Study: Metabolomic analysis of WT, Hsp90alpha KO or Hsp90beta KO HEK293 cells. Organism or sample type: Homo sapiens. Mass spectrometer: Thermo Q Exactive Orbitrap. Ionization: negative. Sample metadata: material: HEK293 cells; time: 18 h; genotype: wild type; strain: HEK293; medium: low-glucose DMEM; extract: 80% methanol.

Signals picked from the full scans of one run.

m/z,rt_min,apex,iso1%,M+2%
278.770,6.96,3.9e4,-,-
71.050,6.96,3.0e4,-,-
352.048,6.96,3.0e4,-,-
316.080,6.98,1.1e5,-,-
358.065,6.98,1.0e5,-,-
318.029,6.98,1.0e5,-,-
322.088,6.98,9.5e4,-,-
363.141,6.98,7.0e4,-,-
458.096,6.98,6.4e4,-,-
316.071,6.98,6.4e4,-,-
156.812,6.98,4.0e4,-,-
385.084,6.98,3.8e4,-,-
429.191,6.98,3.7e4,-,-
98.627,6.98,3.4e4,-,-
398.073,6.98,3.1e4,-,-
371.180,7.00,1.6e5,12,-
219.101,7.00,1.2e5,-,-
267.073,7.00,1.1e5,-,-
464.113,7.00,7.6e4,-,-
383.113,7.00,6.4e4,-,-
130.098,7.00,6.0e4,-,-
332.096,7.00,5.5e4,-,-
269.055,7.00,3.5e4,-,-
98.629,7.00,3.2e4,-,-
144.030,7.02,3.0e5,-,-
218.089,7.02,9.7e4,-,-
95.287,7.02,4.3e4,-,-
431.188,7.02,3.5e4,-,-
138.067,7.02,3.0e4,-,-
198.074,7.04,1.1e5,-,-
86.308,7.04,9.3e4,-,-
132.057,7.04,6.8e4,-,-
453.183,7.04,5.6e4,-,-
447.167,7.04,4.9e4,-,-
529.169,7.04,4.7e4,-,-
627.230,7.04,4.4e4,-,-
156.013,7.04,4.0e4,-,-
192.041,7.04,3.3e4,-,-
188.046,7.06,1.6e5,-,-
359.150,7.06,1.0e5,-,-
190.043,7.06,4.7e4,-,-
192.067,7.06,4.0e4,-,-
440.068,7.06,3.3e4,-,-
283.164,7.08,3.8e5,15,-
88.040,7.08,3.4e5,-,-
272.099,7.08,2.7e5,20,15
343.172,7.08,1.1e5,-,-
441.153,7.08,1.0e5,-,-
252.083,7.08,9.5e4,-,-
128.072,7.08,8.3e4,-,-
365.167,7.08,7.9e4,-,-
246.066,7.08,7.0e4,-,-
264.032,7.08,4.9e4,-,-
188.121,7.08,4.1e4,-,-
165.056,7.08,4.0e4,-,-
294.094,7.10,2.3e5,-,-
226.075,7.10,8.5e4,-,-
196.073,7.10,7.5e4,-,-
228.064,7.10,7.2e4,-,-
346.035,7.10,5.2e4,-,-
318.054,7.10,4.5e4,-,-
193.096,7.10,4.2e4,-,-
523.156,7.10,4.2e4,-,-
183.066,7.10,3.6e4,-,-
104.035,7.10,3.0e4,-,-
370.079,7.12,2.1e5,-,-
147.066,7.12,1.1e5,-,-
149.073,7.12,4.4e4,-,-
125.044,7.12,4.0e4,-,-
174.077,7.12,3.0e4,-,-
133.061,7.14,1.1e5,-,-
181.025,7.14,4.4e4,-,-
425.175,7.14,3.9e4,-,-
142.026,7.14,3.5e4,-,-
148.007,7.16,1.3e5,-,-
354.102,7.16,1.3e5,26,-
436.105,7.16,4.6e4,-,-
211.061,7.16,4.4e4,-,-
234.036,7.16,4.1e4,-,-
294.057,7.16,3.6e4,-,-
328.069,7.16,3.6e4,-,-
334.086,7.16,3.3e4,-,-
212.054,7.18,1.6e5,-,-
215.065,7.18,6.0e4,-,-
188.010,7.18,5.1e4,-,-
288.040,7.18,4.3e4,-,-
92.928,7.18,3.9e4,-,-
121.051,7.20,2.0e5,-,-
132.982,7.20,7.3e4,-,-
185.085,7.20,5.4e4,-,-
371.083,7.20,3.3e4,-,-
223.020,7.22,3.6e5,-,-
167.056,7.22,5.3e4,-,-
223.976,7.22,3.5e4,-,-
156.965,7.22,3.5e4,-,-
344.146,7.22,3.1e4,-,-
387.026,7.22,3.0e4,-,-
370.043,7.22,2.9e4,-,-
169.062,7.24,1.3e5,-,-
452.083,7.24,7.1e4,-,-
204.970,7.24,6.9e4,-,-
130.042,7.24,4.2e4,-,-
188.000,7.24,3.2e4,-,-
144.067,7.26,2.1e5,-,-
216.088,7.26,7.4e4,-,-
248.021,7.26,7.3e4,-,-
256.996,7.26,6.8e4,-,-
176.981,7.26,5.3e4,-,-
162.042,7.26,3.7e4,-,-
356.965,7.26,3.0e4,-,-
258.984,7.26,3.0e4,-,-
534.085,7.26,2.9e4,-,-
142.754,7.26,2.9e4,-,-
299.006,7.28,3.2e5,-,-
193.082,7.28,1.2e5,-,-
272.075,7.28,5.9e4,-,-
365.031,7.28,5.1e4,-,-
328.984,7.28,4.7e4,-,-
236.992,7.28,3.5e4,-,-
345.015,7.28,3.3e4,-,-
463.012,7.28,3.0e4,-,-
283.029,7.30,1.6e5,19,21
193.028,7.30,7.3e4,-,-
374.992,7.30,3.0e4,-,-
142.996,7.30,3.0e4,-,-
174.992,7.33,2.5e5,-,-
187.010,7.33,6.9e4,-,-
173.093,7.33,3.7e4,-,-
338.998,7.33,3.2e4,-,-
234.976,7.35,4.1e4,-,-
222.937,7.35,3.3e4,-,-
141.011,7.35,3.2e4,-,-
172.062,7.37,1.4e5,-,-
256.059,7.37,9.1e4,-,-
345.094,7.37,6.2e4,-,-
359.015,7.37,4.4e4,-,-
389.070,7.37,3.3e4,-,-
284.990,7.37,3.2e4,-,-
263.054,7.39,7.2e4,-,-
225.064,7.39,5.2e4,-,-
176.993,7.39,3.9e4,-,-
283.078,7.39,3.7e4,-,-
204.080,7.39,3.4e4,-,-
194.057,7.39,3.2e4,-,-
332.145,7.41,1.4e5,-,-
288.060,7.41,7.1e4,-,-
326.125,7.41,6.0e4,-,-
443.075,7.41,5.8e4,-,-
343.044,7.41,4.9e4,-,-
271.070,7.41,3.9e4,-,-
449.092,7.41,3.9e4,-,-
223.082,7.41,3.7e4,-,-
427.097,7.41,3.5e4,-,-
511.157,7.41,3.0e4,-,-
239.009,7.41,3.0e4,-,-
261.041,7.43,2.2e5,18,34
94.990,7.43,2.1e5,-,-
429.154,7.43,1.3e5,21,-
361.072,7.43,1.1e5,-,-
407.172,7.43,5.2e4,-,-
178.018,7.43,5.1e4,-,-
158.910,7.43,4.4e4,-,-
187.072,7.43,3.9e4,-,-
434.124,7.43,3.8e4,-,-
301.120,7.43,3.3e4,-,-
321.062,7.43,2.9e4,-,-
199.039,7.45,2.4e5,-,-
233.021,7.45,1.8e5,-,-
367.089,7.45,1.6e5,19,-
196.029,7.45,1.5e5,-,-
307.068,7.45,9.6e4,-,-
119.030,7.45,4.5e4,-,-
133.052,7.45,3.9e4,-,-
352.133,7.45,3.7e4,-,-
239.060,7.45,3.7e4,-,-
323.041,7.45,3.6e4,-,-
288.120,7.45,3.0e4,-,-
88.012,7.45,3.0e4,-,-
374.115,7.47,1.9e5,18,-
388.036,7.47,1.6e5,-,-
216.031,7.47,7.5e4,-,-
301.059,7.47,6.5e4,-,-
306.033,7.49,3.6e5,-,-
206.002,7.49,2.4e5,-,-
290.055,7.49,2.2e5,-,-
188.036,7.49,2.1e5,-,-
207.999,7.49,8.4e4,-,-
232.026,7.49,7.4e4,-,-
395.063,7.49,7.2e4,-,-
456.119,7.49,7.0e4,-,-
379.085,7.49,5.5e4,-,-
532.104,7.49,4.9e4,-,-
401.080,7.49,4.7e4,-,-
246.021,7.49,4.6e4,-,-
394.053,7.49,4.2e4,-,-
363.991,7.49,3.5e4,-,-
420.199,7.49,3.1e4,-,-
352.042,7.49,3.1e4,-,-
319.077,7.51,3.1e5,10,10
372.058,7.51,1.0e5,-,-
